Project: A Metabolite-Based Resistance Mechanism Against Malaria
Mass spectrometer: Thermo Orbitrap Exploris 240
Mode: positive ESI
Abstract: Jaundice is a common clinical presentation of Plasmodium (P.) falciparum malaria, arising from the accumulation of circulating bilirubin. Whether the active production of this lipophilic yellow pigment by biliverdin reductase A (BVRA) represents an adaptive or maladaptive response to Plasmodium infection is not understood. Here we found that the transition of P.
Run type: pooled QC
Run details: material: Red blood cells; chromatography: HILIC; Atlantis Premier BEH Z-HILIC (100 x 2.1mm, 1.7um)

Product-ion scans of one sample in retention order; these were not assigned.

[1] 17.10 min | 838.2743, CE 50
110.0707/100 | 123.9960/44 | 124.9513/43 | 129.1023/52 | 214.1132/44 | 240.9290/42 | 755.8109/51

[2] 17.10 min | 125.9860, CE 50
84.9592/80 | 102.8412/59 | 108.0445/100

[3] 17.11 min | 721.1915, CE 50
421.3593/63 | 424.8702/72 | 467.7357/78 | 654.3578/100

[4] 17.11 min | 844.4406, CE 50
654.3560/61 | 767.4384/100

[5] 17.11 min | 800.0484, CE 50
577.6074/53 | 654.3631/71 | 795.1013/100 | 800.0597/75

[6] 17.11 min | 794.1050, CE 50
84.0806/100 | 86.0961/79 | 94.0675/70 | 150.8490/80 | 205.0200/79 | 240.2866/84 | 272.9495/74 | 559.7681/74

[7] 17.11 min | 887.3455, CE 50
109.6992/18 | 110.0711/100 | 120.0806/51 | 129.1024/31 | 205.5797/17

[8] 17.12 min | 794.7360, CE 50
84.0808/67 | 110.0716/100 | 138.7505/53 | 228.4167/58 | 375.5708/58

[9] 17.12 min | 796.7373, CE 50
400.1628/23 | 453.2110/27 | 467.1854/49 | 497.2057/24 | 553.3072/53 | 582.2911/23 | 637.3248/32 | 654.3620/82 | 655.3563/32 | 693.3784/29 | 726.3774/33 | 729.4196/24 | 749.4408/42 | 767.4422/100 | 768.4464/34 | 772.4370/54 | 773.4291/23 | 783.4323/25

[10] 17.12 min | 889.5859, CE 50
544.6905/100 | 767.4384/99

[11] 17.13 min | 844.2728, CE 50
449.6482/38 | 530.8027/43 | 553.3065/61 | 612.3621/38 | 654.3578/87 | 655.3630/46 | 767.4424/100

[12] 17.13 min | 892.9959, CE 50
555.3453/80 | 767.4472/100 | 890.8773/95

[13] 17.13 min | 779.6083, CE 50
1071.5945/83 | 1405.7596/81 | 5430.4858/100

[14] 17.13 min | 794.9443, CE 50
91.1031/68 | 108.1093/72 | 110.0709/100 | 221.8482/63

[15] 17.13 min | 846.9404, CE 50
505.2684/87 | 547.0746/84 | 632.3124/71 | 654.3528/100 | 762.3874/99 | 820.4927/90

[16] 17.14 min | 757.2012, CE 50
466.2751/29 | 467.1880/39 | 538.2182/32 | 553.3063/42 | 637.3390/28 | 654.3593/100 | 655.3759/32 | 693.3776/28 | 699.8821/29 | 708.3563/26 | 749.4377/31

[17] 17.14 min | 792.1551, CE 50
86.0969/100 | 110.0719/80 | 131.0255/74 | 220.0356/69 | 684.9984/75

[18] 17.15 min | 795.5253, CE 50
84.0808/99 | 86.0965/64 | 110.0717/100 | 120.0806/46 | 148.0872/35 | 238.9863/36

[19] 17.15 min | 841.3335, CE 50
400.1609/25 | 466.2762/23 | 467.1909/39 | 524.2464/22 | 538.2281/31 | 553.3082/55 | 637.3342/34 | 654.3568/100 | 655.3568/43 | 656.3683/26 | 693.3878/24 | 749.4377/44 | 767.4387/90 | 768.4503/43 | 772.4292/36 | 772.9296/35 | 813.4247/26 | 820.4859/34

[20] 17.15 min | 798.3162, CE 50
673.3904/100

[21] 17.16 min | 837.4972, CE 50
96.8526/27 | 110.0715/100 | 228.4203/34 | 419.8454/25 | 706.6317/29

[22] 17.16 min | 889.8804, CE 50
449.2569/30 | 546.2603/32 | 553.3049/62 | 654.3597/75 | 744.3691/30 | 749.4429/31 | 767.4464/100 | 768.4479/33 | 772.9241/66 | 807.4202/38 | 866.5242/46

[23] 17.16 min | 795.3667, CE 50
84.0806/46 | 86.0964/37 | 96.1108/35 | 107.0796/33 | 110.0716/100 | 612.5964/47

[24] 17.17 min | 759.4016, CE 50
709.8896/97 | 718.7085/100

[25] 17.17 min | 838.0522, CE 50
110.0715/100 | 120.0813/68 | 190.1374/55 | 737.4056/56

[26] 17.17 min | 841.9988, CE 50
412.2185/26 | 445.2102/24 | 467.1884/41 | 528.2455/26 | 553.3127/32 | 637.3356/37 | 654.3580/100 | 655.3580/38 | 693.3966/24 | 728.9088/25 | 732.4072/25 | 749.4499/37 | 750.4346/22 | 767.4390/82 | 768.4317/36 | 813.4214/24 | 820.4745/29 | 821.4850/24

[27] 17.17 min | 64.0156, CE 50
41.7567/85 | 41.9699/88 | 42.8018/84 | 44.9278/87 | 45.6050/88 | 45.7881/82 | 48.2722/93 | 48.7967/93 | 50.6783/82 | 51.4322/85 | 51.9571/86 | 52.5491/83 | 55.4485/100 | 56.7924/92 | 57.1349/93 | 57.6590/87 | 57.7248/99 | 57.9096/84

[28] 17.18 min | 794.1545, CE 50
98.0337/84 | 110.0713/100 | 255.1468/74 | 377.9659/73

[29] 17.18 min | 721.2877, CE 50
401.2024/73 | 466.2759/100 | 716.2851/83

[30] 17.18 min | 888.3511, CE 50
110.0712/100 | 120.0809/46 | 129.1023/45 | 518.5861/12

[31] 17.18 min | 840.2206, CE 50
414.1133/100

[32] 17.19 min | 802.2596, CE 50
547.7758/63 | 733.3859/69 | 799.4754/100

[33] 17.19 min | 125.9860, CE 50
84.9598/79 | 92.9547/75 | 108.0447/100

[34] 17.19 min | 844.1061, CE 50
412.2198/44 | 654.3580/100 | 692.3530/47 | 767.4462/83 | 805.4453/45 | 820.4775/54

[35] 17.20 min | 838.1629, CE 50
831.2898/100

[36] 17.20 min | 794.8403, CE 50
110.0718/96 | 159.0913/92 | 259.0761/82 | 673.9968/100

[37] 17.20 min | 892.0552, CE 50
400.1570/54 | 654.3634/87 | 656.3550/49 | 767.4362/100

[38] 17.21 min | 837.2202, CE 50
94.1872/19 | 100.0451/22 | 110.0712/100 | 228.4236/30

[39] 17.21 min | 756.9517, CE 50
441.2002/34 | 467.1848/37 | 637.3496/36 | 654.3575/100

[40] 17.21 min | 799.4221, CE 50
553.3041/49 | 637.3204/61 | 654.3500/92 | 767.4501/100 | 772.4153/44 | 772.9381/48

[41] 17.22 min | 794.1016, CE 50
110.0715/100 | 129.1026/77 | 220.0937/55 | 438.6343/62

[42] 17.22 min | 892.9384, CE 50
541.2596/32 | 654.3547/81 | 767.4485/100 | 884.4740/40

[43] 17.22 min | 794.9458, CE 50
85.6113/97 | 106.5010/98 | 145.4984/92 | 156.7942/93 | 170.7443/92 | 257.0013/87 | 624.0352/81 | 673.1857/100

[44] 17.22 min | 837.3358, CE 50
97.0850/22 | 110.0710/100 | 129.1028/37 | 168.1527/19 | 477.1805/21 | 481.4692/21

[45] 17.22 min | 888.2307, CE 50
110.0709/100 | 120.0813/27 | 129.1027/36 | 177.8387/19

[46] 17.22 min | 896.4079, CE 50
486.1274/84 | 533.1531/80 | 654.3608/100

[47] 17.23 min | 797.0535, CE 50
445.2108/22 | 467.1900/39 | 479.2781/21 | 524.2463/31 | 538.2246/37 | 553.3117/43 | 592.3151/21 | 636.8461/20 | 637.3260/23 | 654.3557/100 | 655.3594/28 | 693.3794/24 | 749.4414/47 | 750.4264/26 | 767.4400/90 | 768.4451/53 | 772.4207/27 | 793.4319/20

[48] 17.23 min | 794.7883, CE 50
94.0513/58 | 97.6573/63 | 110.0712/100 | 132.5840/69

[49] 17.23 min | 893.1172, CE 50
463.2592/40 | 467.1946/51 | 476.2624/50 | 534.3456/44 | 534.4531/46 | 553.2965/60 | 593.3483/52 | 612.3831/51 | 654.3562/100 | 655.3547/75 | 726.3798/56 | 749.4413/56 | 767.4384/97 | 890.2410/55

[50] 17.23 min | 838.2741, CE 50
94.0829/32 | 110.0716/100 | 124.0876/33 | 129.1020/45

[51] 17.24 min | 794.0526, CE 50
84.0806/100 | 110.0710/89 | 218.8526/72 | 407.9602/74

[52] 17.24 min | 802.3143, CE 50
409.8879/100 | 693.3909/95

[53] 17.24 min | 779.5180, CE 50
570.0341/100

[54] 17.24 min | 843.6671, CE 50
553.3074/53 | 621.3440/58 | 654.3557/72 | 655.3500/79 | 767.4387/100 | 768.4438/77 | 833.9532/56

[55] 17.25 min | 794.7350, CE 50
110.0711/100 | 175.2279/70 | 303.9323/65 | 736.8035/68

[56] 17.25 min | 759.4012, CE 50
759.3990/100 | 767.4382/81 | 1489.2557/64 | 2280.8286/75 | 2943.4524/71 | 4148.3604/96

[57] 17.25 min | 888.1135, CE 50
462.8999/100

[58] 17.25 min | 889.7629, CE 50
426.4300/36 | 524.2400/43 | 554.2870/40 | 654.3600/100 | 655.3519/38 | 767.4426/70 | 887.8846/49

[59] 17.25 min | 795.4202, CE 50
110.0709/100 | 129.1032/53 | 189.0968/44 | 269.3045/43 | 584.1956/48

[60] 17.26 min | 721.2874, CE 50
709.4092/100

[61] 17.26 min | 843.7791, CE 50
467.1908/44 | 588.2812/37 | 636.8478/45 | 654.3580/100 | 656.3686/53 | 760.1887/49 | 767.4450/77 | 768.4382/42 | 839.5419/46

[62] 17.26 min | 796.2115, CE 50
457.5024/90 | 654.3689/100

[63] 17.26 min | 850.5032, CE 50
495.1785/50 | 654.3529/60 | 694.9065/53 | 850.5114/100

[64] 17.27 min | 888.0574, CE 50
110.0712/100 | 120.0806/38 | 129.1022/58 | 203.6589/26

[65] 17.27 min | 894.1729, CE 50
443.2442/64 | 462.9264/53 | 607.9435/55 | 654.3630/100 | 737.3970/55 | 767.4461/100

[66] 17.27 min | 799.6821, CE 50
767.4407/100

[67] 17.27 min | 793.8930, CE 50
98.2576/57 | 110.0714/100 | 167.0170/56 | 390.8138/62

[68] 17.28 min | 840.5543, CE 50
441.1923/25 | 466.2723/28 | 467.1862/30 | 527.7885/23 | 553.3071/54 | 621.3508/21 | 637.3211/42 | 654.3594/74 | 656.3756/32 | 670.1354/23 | 767.4412/100 | 772.4242/26 | 773.4313/25 | 813.4071/24 | 820.4767/28

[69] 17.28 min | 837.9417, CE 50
110.0710/100 | 146.3688/48 | 202.3153/40 | 228.4264/55 | 368.4893/44 | 661.8809/54

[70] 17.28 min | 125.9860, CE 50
85.9277/41 | 108.0443/100 | 124.0150/44

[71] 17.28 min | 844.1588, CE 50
453.2188/34 | 467.1887/36 | 524.2556/38 | 654.3601/72 | 736.3985/47 | 749.4521/44 | 767.4376/100

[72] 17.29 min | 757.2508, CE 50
449.2567/37 | 467.1899/54 | 470.2717/28 | 473.2698/31 | 524.2495/55 | 538.2207/45 | 553.3126/58 | 637.3287/31 | 654.3630/100 | 655.3720/28 | 693.3962/33 | 736.3892/30

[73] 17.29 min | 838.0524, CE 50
93.0997/39 | 107.1407/38 | 110.0714/100 | 139.8627/39 | 346.8078/41

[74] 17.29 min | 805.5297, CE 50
582.1825/88 | 760.0934/100
